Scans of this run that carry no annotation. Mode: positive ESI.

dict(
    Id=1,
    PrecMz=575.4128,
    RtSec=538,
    m_z=[575.412],
    I=[999]
)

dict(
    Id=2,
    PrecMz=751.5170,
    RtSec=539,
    m_z=[751.518, 749.577],
    I=[999, 5]
)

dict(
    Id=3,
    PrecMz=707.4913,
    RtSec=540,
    m_z=[707.492, 133.087],
    I=[999, 6]
)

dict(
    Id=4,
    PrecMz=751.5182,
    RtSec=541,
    m_z=[751.517],
    I=[999]
)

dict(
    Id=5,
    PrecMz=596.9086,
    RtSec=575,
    m_z=[595.354, 377.215, 333.190, 221.137, 188.101, 177.114, 166.087, 155.098, 144.076, 133.087],
    I=[373, 210, 283, 335, 219, 395, 332, 230, 579, 999]
)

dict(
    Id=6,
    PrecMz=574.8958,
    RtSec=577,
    m_z=[377.209, 333.187, 289.157, 221.141, 188.103, 177.109, 175.097, 144.079, 133.085],
    I=[430, 591, 271, 374, 398, 999, 327, 481, 587]
)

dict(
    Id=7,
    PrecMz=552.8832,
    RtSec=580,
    m_z=[419.218, 377.216, 333.181, 177.113, 144.074, 133.086],
    I=[489, 426, 461, 855, 830, 999]
)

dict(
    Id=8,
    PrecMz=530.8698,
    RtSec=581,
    m_z=[529.362, 525.287, 481.261, 419.226, 377.213, 375.203, 333.187, 289.163, 210.113, 178.116, 177.113, 166.091, 144.077, 133.085, 102.067],
    I=[344, 442, 244, 434, 411, 297, 382, 463, 358, 244, 814, 431, 480, 999, 315]
)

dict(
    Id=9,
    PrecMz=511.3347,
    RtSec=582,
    m_z=[511.334, 481.263, 377.218, 333.184, 289.158, 261.129, 177.111, 144.075, 133.084],
    I=[999, 35, 77, 46, 71, 45, 41, 69, 85]
)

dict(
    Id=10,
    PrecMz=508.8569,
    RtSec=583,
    m_z=[507.294, 421.238, 419.225, 377.214, 333.186, 305.151, 289.161, 188.102, 177.112, 166.090, 144.077, 133.085],
    I=[403, 329, 263, 596, 289, 225, 356, 331, 640, 378, 785, 999]
)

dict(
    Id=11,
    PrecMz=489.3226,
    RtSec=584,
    m_z=[489.321, 487.372, 487.348, 486.821, 482.270, 481.261, 421.240, 377.212, 333.185, 221.131, 188.106, 177.112, 166.089, 144.077, 133.089],
    I=[999, 41, 37, 33, 50, 70, 31, 82, 84, 34, 32, 85, 86, 63, 60]
)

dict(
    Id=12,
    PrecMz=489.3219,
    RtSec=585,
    m_z=[489.321, 487.358, 481.260, 465.269, 443.302, 419.225, 377.212, 375.206, 333.190, 289.161, 221.137, 177.114, 166.091, 144.078, 133.087],
    I=[999, 76, 60, 32, 33, 38, 60, 65, 73, 46, 42, 74, 37, 94, 62]
)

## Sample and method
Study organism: Homo sapiens
Acquired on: maXis
Material: child mattress dust
Health: no asthma
Project: Mattress Dust
Keywords: asthma
Accession: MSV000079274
